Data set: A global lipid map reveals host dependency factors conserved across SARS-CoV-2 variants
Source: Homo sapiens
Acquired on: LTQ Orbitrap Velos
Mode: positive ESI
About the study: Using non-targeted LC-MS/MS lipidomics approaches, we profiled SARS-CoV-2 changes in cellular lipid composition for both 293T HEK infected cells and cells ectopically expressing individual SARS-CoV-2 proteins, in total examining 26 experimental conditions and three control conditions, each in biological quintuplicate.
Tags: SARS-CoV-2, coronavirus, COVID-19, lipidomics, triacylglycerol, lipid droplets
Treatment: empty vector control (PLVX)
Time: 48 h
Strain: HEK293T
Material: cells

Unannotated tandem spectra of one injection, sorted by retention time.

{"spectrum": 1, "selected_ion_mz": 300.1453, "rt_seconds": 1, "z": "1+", "productMz": [90.0838,138.0489,161.0663,168.9739,199.1081,212.2592,218.9271,240.2546,282.2078,283.2952], "ab": [13,14,38,6,16,25,7,45,100,65]}

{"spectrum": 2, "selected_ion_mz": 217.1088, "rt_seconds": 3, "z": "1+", "productMz": [55.0691,111.1226,129.0499,147.0880,155.1485,199.0223], "ab": [5,6,12,16,100,64]}

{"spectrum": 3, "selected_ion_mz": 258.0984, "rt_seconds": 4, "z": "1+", "productMz": [105.9647,128.9527,135.1405,170.1282,258.0966], "ab": [1,1,1,1,100]}

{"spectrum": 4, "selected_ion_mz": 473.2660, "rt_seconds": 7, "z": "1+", "productMz": [177.2286,193.0106,213.1736,256.3064,311.1869,354.9981,387.7891,388.9427,404.7917,412.8450,429.0078,435.0586,455.0959,456.4451], "ab": [19,18,38,40,50,29,33,91,58,48,59,26,18,100]}

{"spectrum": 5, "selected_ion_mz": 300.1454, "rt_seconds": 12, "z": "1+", "productMz": [112.9913,128.9689,199.2034,204.2549,211.2118,224.0967,240.3016,283.2692], "ab": [5,17,49,38,47,26,27,100]}

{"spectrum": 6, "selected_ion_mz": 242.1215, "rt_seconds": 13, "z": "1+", "productMz": [57.9736,99.0946,114.0547,181.9633,200.0465,207.1364,214.1249,224.2134,225.2291], "ab": [7,6,10,11,17,27,6,80,100]}

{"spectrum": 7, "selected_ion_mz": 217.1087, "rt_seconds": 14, "productMz": [111.0381,118.9828,129.0065,155.1163,158.0608,173.1453,199.0917,200.1185], "ab": [4,6,6,76,20,100,65,4]}

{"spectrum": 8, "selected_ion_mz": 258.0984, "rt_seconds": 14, "productMz": [113.0361,133.0122,141.9290,221.7846,258.0967], "ab": [1,1,1,1,100]}

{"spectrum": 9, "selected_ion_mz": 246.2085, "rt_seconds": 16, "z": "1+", "productMz": [81.0313,148.0793,190.2071,205.1210,226.2242], "ab": [33,75,95,100,94]}

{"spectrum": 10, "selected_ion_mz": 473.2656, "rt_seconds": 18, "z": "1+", "productMz": [235.1778,317.2469,325.2722,353.3602,385.2287,387.7936,391.3372,399.0718,415.3237,425.3773,429.0883,432.0512,455.2671,456.2771], "ab": [43,35,67,100,46,42,25,24,55,92,28,44,29,39]}

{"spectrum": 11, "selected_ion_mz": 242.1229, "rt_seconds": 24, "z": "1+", "productMz": [101.2505,152.2100,183.0242,184.2438,197.2929,207.2794,214.3181,224.1465,225.3128], "ab": [20,16,16,4,4,17,10,82,100]}

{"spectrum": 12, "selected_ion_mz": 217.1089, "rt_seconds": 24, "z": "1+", "productMz": [97.0504,133.1147,155.1389,156.8526,158.0639,173.1168,175.2168,189.1806,199.2384], "ab": [6,3,97,7,21,73,9,6,100]}

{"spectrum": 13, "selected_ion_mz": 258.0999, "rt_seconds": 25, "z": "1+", "productMz": [91.0691,123.8942,123.9810,143.0260,149.8242,179.2121,225.0817,231.1484,258.0966], "ab": [1,1,1,1,1,2,1,1,100]}

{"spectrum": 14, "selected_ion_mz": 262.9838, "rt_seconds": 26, "productMz": [149.0797,151.0747,175.0742,187.1307,189.0079,222.2763,235.2590,245.2628], "ab": [37,5,10,24,10,19,17,100]}

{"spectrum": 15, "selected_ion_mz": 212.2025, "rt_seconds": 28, "productMz": [72.0676,99.0829,112.0112,136.1200,138.1610,140.1646,150.9655,152.1609,152.9924,176.1630,179.1727,180.1673,194.2299,195.1812], "ab": [100,26,17,96,12,10,25,26,11,46,59,48,83,50]}

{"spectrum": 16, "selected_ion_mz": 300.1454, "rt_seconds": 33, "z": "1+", "productMz": [125.0818,265.2891,281.3336,283.2707], "ab": [6,4,22,100]}

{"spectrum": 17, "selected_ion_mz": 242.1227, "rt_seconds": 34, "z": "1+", "productMz": [161.0508,184.0768,207.0874,224.1574,225.2382], "ab": [7,3,19,31,100]}

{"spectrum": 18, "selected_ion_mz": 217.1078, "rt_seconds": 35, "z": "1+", "productMz": [85.0990,88.0682,108.0728,111.0646,155.1292,157.1712,158.0103,173.1846,185.1122,199.2127,200.0816], "ab": [3,4,7,7,73,6,5,100,3,51,8]}

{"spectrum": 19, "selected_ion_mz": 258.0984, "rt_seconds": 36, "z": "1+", "productMz": [115.1056,140.0057,152.1507,197.9389,221.2400,258.0966], "ab": [1,1,1,1,1,100]}

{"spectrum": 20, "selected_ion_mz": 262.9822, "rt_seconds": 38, "productMz": [80.9931,105.0221,178.0290,179.1287,181.0570,183.0984,203.0986,219.1989,221.0346,245.1289], "ab": [23,100,12,8,34,13,5,19,18,84]}

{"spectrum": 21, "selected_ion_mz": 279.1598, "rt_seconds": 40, "productMz": [95.0441,182.8879,185.1198,220.9695,221.7480,223.8501,230.8746,231.0265,238.1478], "ab": [46,44,51,100,42,47,45,50,44]}

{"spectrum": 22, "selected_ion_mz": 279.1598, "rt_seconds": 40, "productMz": [81.1032,95.1139,103.0686,138.9496,149.0533,167.1156,171.1204,197.0838,204.9243,207.1082,221.1015,237.2068,243.2459,261.2708], "ab": [10,13,5,5,43,5,11,4,100,6,22,14,24,45]}

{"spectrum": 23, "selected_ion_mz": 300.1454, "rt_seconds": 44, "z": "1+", "productMz": [154.9936,161.0895,175.0934,194.9612,216.1622,240.1190,241.2935,242.1155,254.2523,265.2987,271.2457,282.2972], "ab": [4,4,17,12,9,14,13,6,11,14,11,100]}

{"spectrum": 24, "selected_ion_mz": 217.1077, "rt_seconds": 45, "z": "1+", "productMz": [81.0666,129.0622,155.0955,173.1056,175.1666,199.1091], "ab": [5,9,100,93,6,57]}

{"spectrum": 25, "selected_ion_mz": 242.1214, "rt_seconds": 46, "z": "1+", "productMz": [60.0318,155.0877,196.2067,224.1671,225.2682], "ab": [4,4,39,100,34]}

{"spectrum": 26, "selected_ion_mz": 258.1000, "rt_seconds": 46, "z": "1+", "productMz": [103.1229,125.8677,161.0753,224.2715,231.2026,258.0966], "ab": [1,1,2,1,1,100]}

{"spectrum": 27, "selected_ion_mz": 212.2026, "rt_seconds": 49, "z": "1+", "productMz": [72.0869,127.1171,136.1357,138.1674,152.1001,153.1882,154.1256,166.1653,178.1730,179.0208,180.1964,194.1760], "ab": [100,44,53,45,19,41,13,35,61,26,21,25]}

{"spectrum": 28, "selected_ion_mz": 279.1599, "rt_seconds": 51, "productMz": [113.8440,153.0115,220.9705,261.7683], "ab": [39,65,100,39]}

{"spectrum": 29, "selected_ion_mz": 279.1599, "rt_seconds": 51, "productMz": [149.0495,157.1065,165.1290,167.1586,187.1895,205.1272,221.0634,261.2854], "ab": [70,11,7,14,3,100,10,45]}

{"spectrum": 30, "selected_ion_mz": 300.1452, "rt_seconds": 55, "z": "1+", "productMz": [99.1052,161.1169,188.2076,240.0304,241.2195,244.1848,254.2786,256.2449,257.2596,265.0957,268.9326,272.1926,281.2614,283.1676], "ab": [46,59,34,14,16,13,68,23,24,28,100,20,23,95]}

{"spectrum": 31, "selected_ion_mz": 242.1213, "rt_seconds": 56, "productMz": [71.1049,143.0610,186.0528,198.2203,206.1847,207.1817,224.2011,225.1298], "ab": [8,20,4,22,24,67,100,69]}

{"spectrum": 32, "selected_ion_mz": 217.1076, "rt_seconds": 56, "productMz": [109.1458,129.0032,155.0755,156.1847,157.9652,173.1789,199.1347], "ab": [15,4,99,5,4,77,100]}

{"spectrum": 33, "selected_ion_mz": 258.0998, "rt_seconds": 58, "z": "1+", "productMz": [148.9979,171.9637,210.2661,222.9849,258.0970], "ab": [1,1,1,1,100]}

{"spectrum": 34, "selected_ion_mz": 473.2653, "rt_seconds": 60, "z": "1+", "productMz": [195.0206,303.1098,339.2122,341.1086,343.3254,369.0121,382.2619,388.0085,391.1103,413.0231,415.2149,415.8736,427.3334,455.7152], "ab": [35,26,22,21,24,31,32,28,22,33,87,22,21,100]}

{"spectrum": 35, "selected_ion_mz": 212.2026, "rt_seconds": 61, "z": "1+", "productMz": [68.9853,73.0909,136.1550,138.1263,152.1642,155.1600,166.1097,167.2096,170.2178,177.1712,178.0166,194.1169,195.1756], "ab": [33,17,100,31,62,6,37,7,50,9,13,16,61]}

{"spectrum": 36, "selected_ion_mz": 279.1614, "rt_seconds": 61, "productMz": [124.9897,149.0227,196.9277,204.8687,220.9707,270.8630], "ab": [30,57,32,25,100,27]}

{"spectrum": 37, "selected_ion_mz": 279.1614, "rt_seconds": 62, "productMz": [81.0368,119.0795,121.0923,149.0938,163.1966,166.9286,187.1730,204.9879,209.1863,219.1646,221.2002,223.2301,237.1947,261.2668], "ab": [4,6,16,37,11,14,4,100,10,7,5,5,13,47]}

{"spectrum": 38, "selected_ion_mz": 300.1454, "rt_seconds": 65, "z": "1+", "productMz": [164.1711,169.9666,172.0479,199.1284,241.1033,252.2697,265.3082,268.3288,282.3362,283.2818], "ab": [4,10,12,28,3,11,24,37,80,100]}

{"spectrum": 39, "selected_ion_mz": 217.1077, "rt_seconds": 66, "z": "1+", "productMz": [129.0823,130.1315,155.0219,157.9821,161.0381,173.1845,199.1614], "ab": [7,5,84,7,4,94,100]}

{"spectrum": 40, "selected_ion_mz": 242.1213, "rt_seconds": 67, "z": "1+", "productMz": [137.0839,184.1896,206.2267,207.1685,225.1944], "ab": [4,40,7,5,100]}

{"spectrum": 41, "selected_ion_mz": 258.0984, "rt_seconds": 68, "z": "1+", "productMz": [106.1299,196.0870,197.8558,258.0967], "ab": [2,2,2,100]}

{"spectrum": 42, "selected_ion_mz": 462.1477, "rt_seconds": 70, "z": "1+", "productMz": [255.1444,273.3068,292.9303,376.8800,402.2218,404.2258,427.2612,429.3113,445.2048,452.7979], "ab": [10,5,5,5,3,4,6,7,100,11]}

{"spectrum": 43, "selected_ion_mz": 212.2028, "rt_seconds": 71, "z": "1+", "productMz": [72.0920,86.0996,136.1456,140.0303,141.1608,150.1040,153.1673,193.9970,195.0888], "ab": [100,81,45,30,6,3,40,14,28]}

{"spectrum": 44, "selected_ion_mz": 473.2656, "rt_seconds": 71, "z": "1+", "productMz": [329.2759,357.3100,391.0224,399.2040,413.2253,415.0616,417.4352,428.9614,436.8183,445.0889,447.7328,455.5512,456.3865,457.3607], "ab": [15,17,100,27,58,48,19,16,21,20,15,39,40,28]}

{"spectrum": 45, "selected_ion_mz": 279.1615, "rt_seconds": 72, "productMz": [100.0276,114.9870,128.9707,153.0592,164.8092,181.0792,193.8120,200.9504,220.9737,223.8888,250.7306,252.2687], "ab": [50,63,71,57,55,87,60,49,100,74,71,65]}

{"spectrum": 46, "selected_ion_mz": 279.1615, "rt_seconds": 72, "productMz": [81.0979,105.0083,123.1456,139.1474,149.1237,195.2090,205.0702,215.1965,221.1712,222.1133,235.2071,243.2641,251.1002,261.3015], "ab": [8,18,8,18,71,14,100,12,52,25,22,6,17,36]}

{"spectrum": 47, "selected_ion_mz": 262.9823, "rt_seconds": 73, "productMz": [90.9887,105.0786,119.0921,207.2601,217.1688,233.2699,244.0604,245.2783], "ab": [9,100,18,59,34,11,67,66]}

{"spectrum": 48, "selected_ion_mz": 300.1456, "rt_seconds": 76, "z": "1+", "productMz": [95.0902,101.0584,167.1843,202.1263,210.2046,225.0877,229.2192,241.0139,255.1211,263.2643,282.3466,283.2138], "ab": [26,14,73,20,54,34,5,25,3,34,86,100]}

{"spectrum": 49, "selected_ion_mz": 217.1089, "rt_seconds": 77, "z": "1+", "productMz": [155.1511,158.1193,173.1319,199.2040], "ab": [100,20,57,69]}

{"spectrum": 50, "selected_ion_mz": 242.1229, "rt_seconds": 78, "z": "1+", "productMz": [123.0854,128.1005,142.1096,182.1848,200.0001,200.9691,224.2059,225.1743,233.0177], "ab": [11,3,38,17,6,22,69,100,24]}

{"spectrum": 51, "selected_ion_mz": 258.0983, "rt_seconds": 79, "productMz": [250.0235,258.0967], "ab": [1,100]}

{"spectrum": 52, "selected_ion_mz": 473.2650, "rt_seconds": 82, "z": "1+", "productMz": [197.1262,301.1831,330.3534,331.2642,374.2062,383.4431,388.1114,391.0710,399.2987,412.3264,413.4081,428.9475,430.2391,455.2244], "ab": [21,19,16,20,40,16,65,59,24,14,44,17,13,100]}

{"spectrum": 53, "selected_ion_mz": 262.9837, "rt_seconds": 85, "productMz": [95.0811,101.0690,105.1153,117.0667,135.1080,142.9427,147.0402,149.1368,161.0956,180.8934,204.9776,210.0627,245.1930], "ab": [6,5,100,11,33,13,37,13,11,9,12,6,76]}

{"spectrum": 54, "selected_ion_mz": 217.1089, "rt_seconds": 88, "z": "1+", "productMz": [83.0993,111.1187,128.1203,155.1626,158.1827,173.1429,199.0901], "ab": [10,8,11,68,10,24,100]}

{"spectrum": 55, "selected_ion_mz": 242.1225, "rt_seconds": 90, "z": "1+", "productMz": [123.0599,156.1890,157.1475,182.1762,207.2549,224.2441], "ab": [14,10,23,19,41,100]}

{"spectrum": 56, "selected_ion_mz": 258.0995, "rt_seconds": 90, "productMz": [112.9591,122.8899,136.8511,146.0978,147.1486,152.8533,234.8015,255.8595,258.0966], "ab": [1,1,1,1,1,2,1,1,100]}

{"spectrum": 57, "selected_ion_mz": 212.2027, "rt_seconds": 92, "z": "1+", "productMz": [118.1393,123.8511,136.0512,138.1544,154.1136,155.1975,166.1698,170.1176,179.0824,194.1887,195.2374], "ab": [9,12,39,5,20,5,16,51,12,100,82]}

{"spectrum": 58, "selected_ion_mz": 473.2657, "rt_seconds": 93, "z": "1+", "productMz": [134.1066,197.2174,267.2602,313.2482,353.1465,358.8633,372.1106,387.9323,391.1367,415.0316,429.0511,432.0407,455.3091,456.2128], "ab": [21,20,21,20,21,26,21,37,58,58,17,24,100,36]}

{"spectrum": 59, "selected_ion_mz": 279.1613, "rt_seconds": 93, "productMz": [125.9056,133.0764,145.8911,149.0236,197.1047,220.9724,235.2764,258.1742,268.7472], "ab": [30,29,31,81,37,100,30,31,30]}

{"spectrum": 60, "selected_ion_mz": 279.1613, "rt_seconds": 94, "productMz": [121.0693,137.1457,148.9845,175.2036,204.0106,205.0884,216.1151,219.0355,221.1176,233.2751,237.1821,243.2275,261.1949], "ab": [9,4,31,6,3,100,4,8,19,6,9,7,53]}

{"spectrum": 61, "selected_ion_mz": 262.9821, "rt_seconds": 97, "productMz": [105.0516,124.1480,129.0238,181.0706,203.1396,207.1576,217.0823,221.9890,245.2885], "ab": [100,8,5,26,11,17,4,7,15]}

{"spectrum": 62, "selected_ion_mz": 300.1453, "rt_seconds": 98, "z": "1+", "productMz": [81.0494,93.0720,199.1805,225.1144,258.1912,268.2490,282.3141,283.2728], "ab": [7,3,33,25,24,79,100,91]}

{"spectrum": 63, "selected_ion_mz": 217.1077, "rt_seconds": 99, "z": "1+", "productMz": [89.0981,129.0857,143.0792,155.0984,161.1070,163.1915,173.2082,199.2029], "ab": [3,15,9,100,11,7,100,98]}

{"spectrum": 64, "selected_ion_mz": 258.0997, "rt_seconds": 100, "productMz": [199.9089,239.9850,256.2937,258.0968], "ab": [1,1,1,100]}

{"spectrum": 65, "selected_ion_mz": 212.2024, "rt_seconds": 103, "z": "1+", "productMz": [100.1089,111.1129,122.8836,126.0612,136.1331,140.1706,152.1183,153.1255,154.1355,170.9985,178.1863,179.1336,180.2320,195.1641], "ab": [37,15,10,7,18,11,40,100,30,21,43,58,38,26]}

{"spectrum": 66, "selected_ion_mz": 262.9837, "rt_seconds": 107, "productMz": [105.0696,118.9940,121.0096,133.0887,165.1938,171.0259,181.0435,190.8093,217.7527], "ab": [100,8,9,12,8,10,7,18,21]}

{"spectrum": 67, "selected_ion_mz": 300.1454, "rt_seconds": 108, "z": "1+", "productMz": [111.1048,137.1767,152.9644,158.0683,161.0657,175.1116,199.0926,237.1839,241.1599,247.1054,259.1374,268.3314,282.2801,283.2877], "ab": [9,4,3,10,10,8,10,5,7,13,5,16,30,100]}

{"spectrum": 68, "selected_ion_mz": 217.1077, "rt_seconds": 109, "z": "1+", "productMz": [89.0968,111.0945,129.0984,135.0726,143.0571,155.1080,158.0943,173.2034,174.8971,175.9142,199.1797], "ab": [5,4,45,9,10,86,14,83,4,7,100]}

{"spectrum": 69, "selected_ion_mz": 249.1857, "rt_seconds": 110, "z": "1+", "productMz": [105.1369,129.1420,133.1602,135.1645,161.0580,175.0404,176.2089], "ab": [8,4,20,4,99,8,100]}

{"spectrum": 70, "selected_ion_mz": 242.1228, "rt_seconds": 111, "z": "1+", "productMz": [83.0717,142.1258,156.9982,197.1238,199.1491,206.1444,207.1681,225.2048], "ab": [13,9,7,4,37,64,9,100]}

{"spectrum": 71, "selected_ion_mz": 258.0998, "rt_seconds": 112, "productMz": [107.0283,115.0550,136.1305,138.0715,180.9502,208.1248,258.0968], "ab": [1,1,1,1,1,2,100]}

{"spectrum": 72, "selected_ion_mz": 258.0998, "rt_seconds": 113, "productMz": [69.0982,142.1802,176.1260,185.2150,231.2692,240.2607], "ab": [11,100,31,15,10,15]}

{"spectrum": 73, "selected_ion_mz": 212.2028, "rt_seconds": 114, "productMz": [100.1205,112.1074,126.0351,152.1811,178.1254,180.2325,195.1793], "ab": [19,24,9,7,72,17,100]}

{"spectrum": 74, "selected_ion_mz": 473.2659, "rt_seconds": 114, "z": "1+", "productMz": [166.0723,196.1181,213.1018,255.1560,311.2765,319.1016,339.0368,344.1457,385.2973,391.3828,415.1598,416.4596,454.3269,455.2968], "ab": [23,88,54,35,26,26,36,37,72,21,100,24,21,39]}

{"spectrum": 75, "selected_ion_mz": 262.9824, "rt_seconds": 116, "productMz": [104.9148,109.0915,181.0269,233.1996,245.1793], "ab": [100,9,24,8,66]}

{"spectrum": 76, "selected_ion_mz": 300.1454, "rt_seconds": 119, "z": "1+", "productMz": [81.0844,140.0364,169.2022,211.1425,228.2282,242.0848,244.3043,248.0827,254.2418,273.2946,283.2900], "ab": [3,9,24,15,43,24,21,41,34,23,100]}

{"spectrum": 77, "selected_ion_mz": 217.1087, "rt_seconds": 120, "productMz": [111.0674,155.1699,157.9378,173.1915,199.1693], "ab": [12,78,3,100,81]}

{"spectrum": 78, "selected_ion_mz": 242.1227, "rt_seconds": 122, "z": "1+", "productMz": [137.1197,182.0928,196.1857,200.1102,200.9079,206.1847,224.2110], "ab": [4,4,9,10,3,14,100]}

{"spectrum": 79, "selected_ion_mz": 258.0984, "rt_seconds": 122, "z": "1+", "productMz": [110.0407,129.8518,154.8136,197.2342,200.8552,211.0605,258.0969], "ab": [1,2,1,1,1,1,100]}

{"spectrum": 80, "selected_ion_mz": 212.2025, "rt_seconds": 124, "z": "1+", "productMz": [136.1634,141.1610,151.1814,153.0259,170.1897,182.1683,194.2378,195.2017], "ab": [100,64,23,27,100,20,42,33]}

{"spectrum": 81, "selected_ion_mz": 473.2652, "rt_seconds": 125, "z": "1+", "productMz": [181.2166,189.1106,254.0612,345.1115,355.1348,369.2750,386.8681,389.9422,391.0880,411.0788,415.2495,416.0701,431.1181,455.2823], "ab": [26,26,37,34,36,27,26,56,97,32,50,53,27,100]}

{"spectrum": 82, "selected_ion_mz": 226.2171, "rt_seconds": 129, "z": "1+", "productMz": [56.9010,128.0816,136.0843,141.1082,142.1458,150.0681,152.1924,180.2254,181.2216,182.0985,185.0537,194.2508,208.2180], "ab": [40,5,47,46,8,46,19,96,56,44,5,18,100]}

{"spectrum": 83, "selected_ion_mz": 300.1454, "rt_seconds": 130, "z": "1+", "productMz": [144.0825,192.2077,199.2292,213.1952,214.1797,227.1750,229.2086,238.0098,247.2633,257.1243,269.2881,282.0032,283.2206], "ab": [9,12,5,5,4,4,9,17,5,6,10,51,100]}

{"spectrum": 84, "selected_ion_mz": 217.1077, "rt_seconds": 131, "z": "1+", "productMz": [89.0232,124.9373,129.1144,155.1896,156.1873,158.1245,173.1850,175.2020,176.1951,199.1043], "ab": [4,3,25,84,10,19,100,12,5,70]}

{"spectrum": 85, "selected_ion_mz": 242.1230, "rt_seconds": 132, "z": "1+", "productMz": [96.9070,102.1068,142.1515,154.1743,157.1240,183.1621,196.2514,198.9978,224.2814,225.1906], "ab": [8,7,25,29,4,10,7,11,59,100]}

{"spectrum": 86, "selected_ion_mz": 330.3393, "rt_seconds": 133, "productMz": [160.1815,233.7824,324.0604,324.1597,330.3371], "ab": [1,1,1,1,100]}

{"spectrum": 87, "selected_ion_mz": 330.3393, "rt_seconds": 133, "productMz": [119.1241,130.0867,175.1687,177.0178,182.1328,251.1209,252.1385,253.0004,254.1536,272.3036,288.9606,293.9190,295.2216,311.6892], "ab": [11,14,16,29,34,11,21,20,100,67,26,16,24,31]}

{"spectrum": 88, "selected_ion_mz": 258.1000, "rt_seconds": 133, "productMz": [114.0077,146.0340,156.0285,158.9647,176.9246,258.0972], "ab": [1,1,1,1,1,100]}

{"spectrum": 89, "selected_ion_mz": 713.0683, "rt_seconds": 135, "productMz": [279.2421,431.2344,450.4149,475.3642,512.6191,528.5982,594.7191,609.2779,637.6019,654.4871,680.0453,693.1988,695.9932,703.1163], "ab": [58,41,33,43,41,74,56,57,48,86,33,51,100,51]}

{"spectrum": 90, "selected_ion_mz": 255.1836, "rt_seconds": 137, "productMz": [123.0764,141.0548,147.1956,155.1026,171.2091,181.0944,183.1570,184.1657,194.1158,196.9722,211.2090,237.1458,238.0947], "ab": [6,14,8,34,10,13,4,6,12,32,10,100,13]}

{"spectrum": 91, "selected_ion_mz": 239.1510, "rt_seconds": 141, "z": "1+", "productMz": [89.0954,133.0554,177.1451,195.2253,221.2385], "ab": [35,100,23,13,13]}
